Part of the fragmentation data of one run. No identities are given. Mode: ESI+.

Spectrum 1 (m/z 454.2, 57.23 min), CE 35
peak_mz, relative abundance
171.1, 10
188.9, 100
231.1, 7
267.2, 5
379.1, 4
394.3, 5
400.9, 23
408.0, 5
419.0, 97
424.6, 5
436.2, 58
437.1, 26
444.4, 4

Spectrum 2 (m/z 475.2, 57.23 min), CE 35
peak_mz, relative abundance
431.2, 100
457.3, 7

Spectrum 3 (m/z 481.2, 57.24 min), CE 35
peak_mz, relative abundance
159.0, 9
185.1, 11
233.1, 37
245.2, 13
275.3, 14
285.3, 11
287.3, 23
305.2, 15
323.2, 13
347.2, 74
419.3, 30
437.1, 15
445.3, 15
463.3, 100

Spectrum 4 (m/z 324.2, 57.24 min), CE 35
peak_mz, relative abundance
212.1, 4
268.1, 100

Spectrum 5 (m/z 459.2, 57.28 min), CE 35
peak_mz, relative abundance
373.3, 6
415.2, 100

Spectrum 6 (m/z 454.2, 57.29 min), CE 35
peak_mz, relative abundance
167.0, 4
189.0, 52
254.2, 5
394.3, 5
400.9, 21
407.9, 6
418.3, 12
419.0, 100
436.1, 48
437.0, 20
445.6, 6

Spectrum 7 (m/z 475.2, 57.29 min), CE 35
peak_mz, relative abundance
431.2, 100
456.6, 5
457.4, 5
466.2, 5

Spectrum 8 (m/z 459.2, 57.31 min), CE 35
peak_mz, relative abundance
374.3, 5
415.3, 27
416.2, 100

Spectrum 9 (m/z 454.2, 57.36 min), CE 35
peak_mz, relative abundance
171.1, 5
189.1, 33
308.4, 4
400.8, 23
401.4, 8
411.1, 5
416.2, 8
418.4, 19
419.0, 100
436.4, 63

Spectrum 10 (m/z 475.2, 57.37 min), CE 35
peak_mz, relative abundance
430.5, 7
431.2, 100
457.2, 9

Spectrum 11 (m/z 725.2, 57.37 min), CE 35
peak_mz, relative abundance
389.3, 5
419.2, 100

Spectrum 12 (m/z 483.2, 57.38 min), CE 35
peak_mz, relative abundance
137.1, 4
217.2, 100
235.1, 77
393.1, 4
421.5, 4
425.3, 6
437.2, 5
441.9, 5
447.0, 7
465.3, 12

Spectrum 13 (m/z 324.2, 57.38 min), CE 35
peak_mz, relative abundance
268.2, 100

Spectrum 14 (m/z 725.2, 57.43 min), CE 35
peak_mz, relative abundance
419.3, 100
638.4, 5
681.4, 5
707.3, 5

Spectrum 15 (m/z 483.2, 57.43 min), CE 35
peak_mz, relative abundance
137.0, 6
175.0, 9
212.8, 7
217.2, 100
231.0, 12
235.1, 89
325.2, 7
343.0, 7
381.1, 7
423.2, 6
438.5, 6
447.3, 10
465.3, 33
473.8, 12

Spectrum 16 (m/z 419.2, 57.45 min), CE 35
peak_mz, relative abundance
257.0, 5
337.5, 6
350.1, 54
351.1, 68
355.2, 10
371.2, 18
386.0, 26
387.2, 5
389.2, 81
390.3, 12
401.2, 25
403.4, 28
404.2, 100
405.3, 14

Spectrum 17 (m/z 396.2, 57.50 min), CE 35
peak_mz, relative abundance
165.9, 100
234.0, 55
328.0, 6
377.3, 24
378.2, 17
379.1, 8

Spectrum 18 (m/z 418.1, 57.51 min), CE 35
peak_mz, relative abundance
350.2, 100

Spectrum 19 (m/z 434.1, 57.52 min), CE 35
peak_mz, relative abundance
211.1, 12
247.0, 16
251.2, 12
270.1, 17
271.1, 21
335.1, 28
344.2, 12
361.2, 11
366.2, 18
371.2, 15
393.0, 12
398.0, 16
415.2, 66
416.4, 100

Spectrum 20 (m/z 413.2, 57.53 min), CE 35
peak_mz, relative abundance
265.2, 7
269.2, 5
301.0, 14
311.2, 7
313.2, 8
325.3, 5
339.6, 8
353.3, 10
367.4, 7
371.6, 6
377.3, 5
394.3, 18
395.3, 100
396.1, 71

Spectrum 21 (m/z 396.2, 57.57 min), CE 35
peak_mz, relative abundance
166.0, 100
233.3, 5
233.9, 46
328.0, 5
377.2, 15
378.3, 11

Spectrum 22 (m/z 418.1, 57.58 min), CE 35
peak_mz, relative abundance
350.1, 100

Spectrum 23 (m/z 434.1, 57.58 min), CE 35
peak_mz, relative abundance
271.0, 15
313.5, 12
343.8, 34
355.4, 18
366.2, 16
371.3, 33
373.5, 13
376.0, 13
389.1, 16
398.2, 19
399.3, 21
413.7, 12
415.2, 21
416.3, 100

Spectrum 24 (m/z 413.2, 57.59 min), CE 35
peak_mz, relative abundance
263.3, 5
301.3, 9
325.2, 6
339.5, 8
371.3, 11
377.1, 5
394.5, 21
395.3, 100
396.0, 91

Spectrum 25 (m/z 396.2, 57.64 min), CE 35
peak_mz, relative abundance
165.9, 100
233.9, 43
377.2, 18
378.3, 11

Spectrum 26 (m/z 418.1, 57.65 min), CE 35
peak_mz, relative abundance
350.1, 100

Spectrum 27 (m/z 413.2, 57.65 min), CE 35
peak_mz, relative abundance
301.0, 6
325.1, 6
339.4, 6
353.3, 5
355.3, 5
371.4, 7
377.4, 4
394.8, 23
395.7, 100

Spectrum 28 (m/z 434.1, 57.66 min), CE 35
peak_mz, relative abundance
169.3, 14
233.1, 17
285.1, 17
344.6, 17
352.2, 25
366.1, 45
387.8, 16
389.1, 21
393.1, 16
397.3, 34
415.3, 32
416.2, 100
417.2, 24
425.1, 17

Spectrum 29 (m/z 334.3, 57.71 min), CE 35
peak_mz, relative abundance
298.2, 22
316.3, 100

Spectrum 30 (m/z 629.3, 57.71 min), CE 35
peak_mz, relative abundance
219.2, 15
299.5, 6
319.2, 18
363.3, 20
381.2, 100
459.1, 7
479.4, 8
515.2, 6
541.4, 5
547.1, 6
567.6, 5
585.5, 23
611.4, 28
612.5, 7

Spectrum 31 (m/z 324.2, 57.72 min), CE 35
peak_mz, relative abundance
268.1, 100

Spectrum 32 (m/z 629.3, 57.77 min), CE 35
peak_mz, relative abundance
200.9, 8
219.2, 7
325.4, 8
363.5, 5
381.2, 100
449.1, 13
453.3, 5
467.1, 5
507.2, 6
527.0, 6
569.2, 12
584.6, 8
593.8, 5
611.2, 26

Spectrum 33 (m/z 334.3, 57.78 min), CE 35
peak_mz, relative abundance
298.4, 18
316.3, 100

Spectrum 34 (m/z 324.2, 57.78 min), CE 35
peak_mz, relative abundance
268.1, 100

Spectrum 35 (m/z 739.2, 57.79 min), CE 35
peak_mz, relative abundance
311.2, 31
345.1, 79
346.3, 100
347.2, 43
407.3, 22
446.6, 21
501.0, 32
520.4, 25
558.0, 22
621.3, 29
631.2, 21
695.2, 23
720.4, 72
732.0, 21

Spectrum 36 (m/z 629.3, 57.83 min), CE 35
peak_mz, relative abundance
177.2, 5
219.1, 22
237.3, 15
272.9, 6
295.2, 7
375.2, 9
381.2, 100
457.8, 10
467.4, 5
485.1, 6
527.3, 14
580.4, 7
610.4, 11
611.1, 31

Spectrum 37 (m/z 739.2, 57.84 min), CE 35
peak_mz, relative abundance
268.0, 31
283.2, 34
287.1, 30
311.1, 25
345.4, 100
346.3, 37
347.0, 32
478.0, 33
553.2, 25
561.2, 36
607.1, 30
637.6, 26
662.5, 50
721.4, 33

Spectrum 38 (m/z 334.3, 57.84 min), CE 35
peak_mz, relative abundance
298.3, 19
316.3, 100

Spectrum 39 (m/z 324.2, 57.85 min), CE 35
peak_mz, relative abundance
268.1, 100

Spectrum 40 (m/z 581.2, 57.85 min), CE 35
peak_mz, relative abundance
189.0, 10
230.9, 13
333.1, 14
375.1, 100
393.0, 53
419.0, 25
479.3, 22
519.5, 13
521.3, 20
535.9, 12
537.5, 11
545.3, 17
562.7, 47
563.4, 28

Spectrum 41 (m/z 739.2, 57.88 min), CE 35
peak_mz, relative abundance
345.2, 34
346.3, 100
386.1, 22
398.4, 37
407.4, 21
412.1, 18
589.2, 29
590.0, 21
649.0, 26
669.5, 21
679.2, 30
703.4, 22
709.6, 22
726.3, 24

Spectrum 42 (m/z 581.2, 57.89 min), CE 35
peak_mz, relative abundance
189.0, 17
273.0, 15
291.0, 12
375.1, 100
393.0, 87
399.5, 10
400.8, 18
419.2, 17
460.9, 12
479.1, 27
537.1, 13
545.3, 22
562.6, 93
563.4, 34

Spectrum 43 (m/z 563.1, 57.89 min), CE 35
peak_mz, relative abundance
177.1, 21
234.9, 18
247.2, 31
313.2, 20
329.2, 64
375.9, 18
393.1, 30
439.0, 18
477.2, 21
501.4, 36
519.3, 44
527.3, 19
544.1, 25
545.1, 100

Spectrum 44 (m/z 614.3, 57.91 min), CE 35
peak_mz, relative abundance
220.9, 18
280.3, 13
305.5, 16
359.4, 13
409.1, 17
449.3, 27
494.4, 16
499.1, 13
568.4, 23
578.5, 13
586.8, 16
596.1, 100
596.8, 38
598.8, 17

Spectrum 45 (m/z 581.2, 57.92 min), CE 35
peak_mz, relative abundance
333.2, 25
375.2, 82
393.0, 56
401.1, 17
419.0, 25
479.1, 28
488.0, 17
519.3, 49
521.3, 24
535.2, 31
537.5, 25
545.2, 17
563.1, 100
564.1, 27

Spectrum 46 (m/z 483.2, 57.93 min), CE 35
peak_mz, relative abundance
217.2, 32
230.9, 26
235.2, 47
248.9, 9
259.2, 23
267.2, 7
301.3, 11
325.3, 19
343.4, 12
381.0, 8
421.2, 7
437.4, 11
447.2, 19
465.2, 100

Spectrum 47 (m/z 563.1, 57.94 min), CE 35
peak_mz, relative abundance
177.1, 22
329.2, 100
345.1, 20
393.3, 48
421.1, 26
459.2, 21
501.3, 68
514.9, 36
517.5, 23
519.3, 94
527.6, 21
531.2, 29
544.7, 79
545.5, 54

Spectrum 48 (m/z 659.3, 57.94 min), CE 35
peak_mz, relative abundance
363.2, 26
391.1, 28
393.2, 71
401.2, 23
411.2, 63
419.2, 53
435.3, 25
437.1, 50
555.2, 71
581.3, 26
599.3, 100
613.3, 20
615.1, 24
641.2, 25

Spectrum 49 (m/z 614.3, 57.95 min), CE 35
peak_mz, relative abundance
306.3, 35
351.5, 55
383.2, 35
406.3, 39
524.3, 33
525.4, 51
539.4, 100
552.8, 50
553.6, 38
559.3, 72
568.0, 54
570.5, 86
595.1, 53
596.4, 55

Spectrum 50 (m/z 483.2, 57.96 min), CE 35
peak_mz, relative abundance
217.1, 41
231.0, 35
235.1, 49
249.0, 16
259.1, 26
301.1, 28
325.3, 7
343.2, 12
423.1, 6
425.4, 9
430.9, 6
447.1, 17
465.1, 100
474.2, 7

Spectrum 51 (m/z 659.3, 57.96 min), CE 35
peak_mz, relative abundance
333.2, 23
391.4, 20
393.2, 61
401.2, 22
411.2, 100
419.2, 38
437.2, 26
455.1, 30
537.3, 34
555.3, 71
581.3, 50
599.2, 93
613.4, 34
641.3, 69

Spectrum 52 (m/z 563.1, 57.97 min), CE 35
peak_mz, relative abundance
176.9, 45
329.2, 88
353.0, 26
357.2, 25
393.2, 100
419.0, 25
421.1, 25
435.3, 35
446.8, 37
501.3, 59
519.4, 93
526.9, 48
544.2, 74
545.1, 91

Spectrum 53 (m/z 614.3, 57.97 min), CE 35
peak_mz, relative abundance
307.4, 36
359.3, 49
398.5, 48
446.3, 31
452.3, 71
455.0, 39
540.6, 63
568.1, 32
570.3, 56
577.6, 74
578.3, 38
595.6, 100
596.3, 97
597.3, 64

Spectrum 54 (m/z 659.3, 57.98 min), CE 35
peak_mz, relative abundance
378.4, 29
393.4, 30
394.3, 48
411.0, 39
412.3, 73
420.2, 34
438.3, 41
555.3, 49
556.3, 54
582.4, 41
600.3, 100
614.2, 32
624.2, 36
642.1, 51

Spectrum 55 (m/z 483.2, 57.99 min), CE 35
peak_mz, relative abundance
217.2, 55
230.9, 24
235.1, 63
248.8, 15
259.2, 40
301.2, 25
325.2, 10
343.2, 21
385.1, 8
425.3, 6
429.0, 9
447.1, 21
464.6, 11
465.3, 100

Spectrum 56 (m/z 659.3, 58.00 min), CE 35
peak_mz, relative abundance
367.3, 19
377.1, 18
391.2, 19
393.3, 53
411.3, 100
419.3, 43
437.3, 58
455.1, 19
537.5, 20
555.2, 65
581.3, 43
599.3, 76
613.3, 38
641.3, 38

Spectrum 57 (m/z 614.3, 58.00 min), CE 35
peak_mz, relative abundance
221.2, 21
287.3, 18
323.1, 17
382.3, 45
429.8, 23
433.4, 22
446.9, 22
453.7, 32
512.2, 16
518.4, 18
524.3, 30
556.2, 18
567.7, 41
595.9, 100

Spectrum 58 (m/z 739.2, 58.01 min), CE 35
peak_mz, relative abundance
216.3, 24
263.2, 23
449.3, 29
473.2, 22
517.5, 24
577.7, 48
590.1, 23
608.4, 23
614.3, 50
679.0, 17
703.4, 24
706.9, 19
721.3, 32
722.3, 100

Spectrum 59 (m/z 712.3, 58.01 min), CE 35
peak_mz, relative abundance
393.3, 5
411.3, 4
437.1, 8
455.2, 13
537.5, 5
571.3, 6
581.2, 6
599.2, 60
617.4, 10
641.2, 16
659.2, 100
676.8, 5
677.4, 6
694.1, 6

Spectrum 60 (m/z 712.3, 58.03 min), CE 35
peak_mz, relative abundance
427.1, 6
437.1, 6
455.2, 19
497.2, 9
581.2, 8
599.2, 73
617.2, 33
623.1, 5
631.2, 7
641.0, 31
659.1, 100
676.3, 10
677.0, 12
693.3, 4

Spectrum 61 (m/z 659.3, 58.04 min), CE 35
peak_mz, relative abundance
376.6, 27
393.1, 36
394.2, 94
412.3, 49
420.3, 45
438.2, 43
538.3, 28
555.5, 29
556.3, 79
581.8, 30
600.3, 100
613.9, 27
641.6, 32
642.3, 51

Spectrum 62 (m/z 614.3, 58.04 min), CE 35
peak_mz, relative abundance
216.0, 40
323.0, 44
347.9, 44
381.1, 35
390.3, 33
448.8, 39
452.3, 39
494.2, 32
523.6, 46
556.6, 61
567.9, 100
582.8, 79
595.4, 50
596.5, 75

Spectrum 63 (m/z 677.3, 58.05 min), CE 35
peak_mz, relative abundance
369.3, 53
411.3, 45
417.0, 15
437.1, 17
455.3, 14
501.4, 13
555.3, 21
573.2, 23
581.1, 12
599.2, 24
615.3, 16
617.5, 34
631.5, 12
659.3, 100

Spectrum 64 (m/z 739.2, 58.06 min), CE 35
peak_mz, relative abundance
473.3, 15
504.5, 12
559.3, 14
577.3, 33
588.2, 15
599.9, 12
623.0, 12
677.3, 18
696.7, 14
700.1, 22
714.8, 100
715.6, 13
721.5, 23
723.0, 13

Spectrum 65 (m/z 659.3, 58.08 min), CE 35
peak_mz, relative abundance
376.3, 27
393.4, 27
394.3, 54
411.3, 100
412.2, 69
555.4, 36
556.4, 70
581.3, 25
582.3, 45
600.3, 51
614.3, 50
616.4, 35
623.9, 33
642.4, 34

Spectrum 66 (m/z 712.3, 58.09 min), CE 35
peak_mz, relative abundance
393.2, 5
411.3, 7
437.1, 7
455.2, 9
545.5, 6
563.4, 5
581.4, 19
598.7, 7
599.3, 44
614.8, 7
617.2, 25
641.2, 25
659.2, 100
677.0, 14

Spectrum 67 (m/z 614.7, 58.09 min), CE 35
peak_mz, relative abundance
333.5, 21
371.2, 29
380.8, 24
389.2, 24
423.5, 19
509.2, 20
555.2, 19
556.1, 19
560.1, 31
561.6, 19
585.1, 27
596.1, 61
597.3, 100
605.3, 26

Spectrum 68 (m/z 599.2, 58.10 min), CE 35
peak_mz, relative abundance
215.2, 28
351.3, 22
391.2, 23
393.2, 65
409.3, 61
411.2, 44
419.3, 44
437.2, 100
455.1, 45
537.3, 36
553.4, 29
555.2, 67
563.2, 23
581.2, 85

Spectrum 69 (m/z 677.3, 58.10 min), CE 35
peak_mz, relative abundance
369.2, 28
393.2, 24
410.3, 9
411.1, 12
437.3, 24
465.5, 9
555.3, 29
581.1, 20
599.3, 14
615.4, 9
617.1, 27
631.3, 15
641.2, 10
659.3, 100

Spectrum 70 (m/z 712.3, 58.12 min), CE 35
peak_mz, relative abundance
409.2, 5
437.3, 6
455.0, 28
581.2, 12
599.2, 70
613.3, 5
615.3, 13
617.3, 25
640.6, 5
641.2, 31
659.2, 100
676.5, 6
677.3, 14
694.1, 5

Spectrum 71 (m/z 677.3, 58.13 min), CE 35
peak_mz, relative abundance
341.2, 14
369.3, 50
375.2, 17
393.0, 22
409.3, 17
411.3, 22
429.4, 15
555.3, 17
599.1, 19
617.2, 39
630.9, 17
641.4, 19
659.3, 100
662.7, 22

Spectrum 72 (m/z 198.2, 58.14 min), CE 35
peak_mz, relative abundance
68.9, 44
80.9, 49
82.8, 100
85.8, 23
92.9, 40
94.9, 56
96.8, 94
100.0, 26
107.0, 44
110.9, 36
114.0, 36
120.9, 58
127.9, 38
180.0, 48

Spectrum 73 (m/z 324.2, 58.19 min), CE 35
peak_mz, relative abundance
268.1, 100

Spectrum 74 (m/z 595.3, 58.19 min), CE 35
peak_mz, relative abundance
201.2, 24
203.2, 46
275.1, 11
293.2, 13
311.2, 23
397.2, 31
415.1, 29
433.3, 100
449.2, 9
475.1, 14
481.6, 8
493.2, 99
523.1, 10
577.3, 52

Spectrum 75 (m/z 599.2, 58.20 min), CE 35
peak_mz, relative abundance
391.3, 16
393.2, 46
409.1, 56
411.2, 31
419.2, 25
437.2, 24
455.2, 30
519.5, 14
537.5, 20
553.4, 19
555.2, 48
563.3, 24
571.1, 13
581.3, 100

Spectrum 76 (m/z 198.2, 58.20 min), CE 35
peak_mz, relative abundance
69.0, 37
80.9, 41
82.9, 76
92.9, 34
94.9, 45
96.9, 100
100.0, 22
107.0, 54
110.9, 39
114.0, 29
121.0, 43
125.0, 25
128.0, 35
180.1, 59

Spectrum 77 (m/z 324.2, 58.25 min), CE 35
peak_mz, relative abundance
268.1, 100

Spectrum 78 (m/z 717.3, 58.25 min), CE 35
peak_mz, relative abundance
613.4, 71
657.3, 100
673.3, 10

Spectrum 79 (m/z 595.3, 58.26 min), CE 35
peak_mz, relative abundance
201.2, 15
203.1, 31
231.0, 19
293.2, 25
311.1, 31
397.2, 20
415.3, 32
433.2, 100
475.1, 11
493.2, 88
535.0, 8
540.9, 7
559.0, 23
577.1, 47

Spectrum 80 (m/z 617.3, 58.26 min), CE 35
peak_mz, relative abundance
347.3, 10
369.3, 19
393.3, 10
395.1, 11
409.3, 21
411.3, 14
413.2, 18
427.3, 8
437.3, 15
455.3, 28
563.5, 9
571.3, 99
581.2, 33
599.2, 100

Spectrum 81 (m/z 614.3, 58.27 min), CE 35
peak_mz, relative abundance
283.4, 43
315.0, 32
325.2, 32
331.3, 35
365.4, 39
381.7, 32
418.1, 35
427.2, 40
434.3, 39
554.6, 71
556.5, 50
573.0, 71
578.3, 60
596.4, 100

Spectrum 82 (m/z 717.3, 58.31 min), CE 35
peak_mz, relative abundance
613.3, 76
657.3, 100
673.4, 6

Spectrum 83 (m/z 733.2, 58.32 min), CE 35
peak_mz, relative abundance
237.0, 28
409.2, 29
467.5, 30
485.4, 45
526.6, 34
538.2, 35
561.8, 53
592.0, 30
642.2, 29
660.6, 32
673.4, 75
697.3, 100
714.5, 63
715.6, 49

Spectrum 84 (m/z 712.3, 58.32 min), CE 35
peak_mz, relative abundance
455.1, 31
456.2, 21
551.5, 24
563.2, 19
581.3, 47
582.3, 39
599.2, 86
600.3, 47
617.2, 18
618.3, 22
641.0, 67
642.1, 56
659.1, 100
660.2, 86

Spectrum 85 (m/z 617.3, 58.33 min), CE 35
peak_mz, relative abundance
369.3, 13
391.2, 10
393.3, 9
395.1, 8
409.3, 9
411.3, 7
413.2, 21
437.2, 10
455.2, 25
473.3, 12
553.2, 10
571.3, 100
581.2, 24
599.3, 74

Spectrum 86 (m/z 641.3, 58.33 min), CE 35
peak_mz, relative abundance
348.7, 18
413.1, 20
437.3, 36
473.5, 22
483.2, 17
501.4, 23
519.4, 58
535.4, 15
545.4, 26
563.2, 66
581.2, 100
595.2, 32
622.3, 16
623.3, 63

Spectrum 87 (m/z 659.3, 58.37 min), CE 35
peak_mz, relative abundance
375.3, 21
391.2, 28
393.3, 58
411.1, 44
419.3, 59
437.3, 34
535.3, 18
537.3, 33
555.2, 84
563.2, 40
581.3, 73
599.3, 100
613.4, 38
641.1, 61

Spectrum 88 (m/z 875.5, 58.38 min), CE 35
peak_mz, relative abundance
464.2, 13
520.4, 17
522.4, 12
635.2, 71
653.3, 44
685.1, 11
800.5, 100
839.1, 8
842.8, 21
843.5, 12
851.8, 9
857.3, 20
858.0, 9
875.4, 13

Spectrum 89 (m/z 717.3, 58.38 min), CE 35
peak_mz, relative abundance
613.3, 76
657.3, 100
673.3, 9

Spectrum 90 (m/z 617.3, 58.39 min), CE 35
peak_mz, relative abundance
367.2, 9
369.2, 16
391.3, 8
409.1, 7
411.2, 9
412.7, 7
413.4, 14
427.2, 11
437.2, 11
455.3, 31
473.3, 8
571.3, 100
581.1, 26
599.2, 58

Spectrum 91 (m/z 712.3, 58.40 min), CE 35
peak_mz, relative abundance
437.1, 23
455.2, 43
456.3, 26
551.3, 28
581.2, 64
582.3, 54
599.1, 100
600.3, 81
618.1, 23
640.9, 65
642.2, 53
659.1, 100
660.1, 94
677.1, 24

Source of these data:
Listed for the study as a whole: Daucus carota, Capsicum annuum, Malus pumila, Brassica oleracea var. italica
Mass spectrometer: LTQ-FT (Thermo Fisher Scientific)
Sample: organism: Citrus sinensis; tissue: peeled fruit; isolate: KDRI2022_SE62_KP011
Study: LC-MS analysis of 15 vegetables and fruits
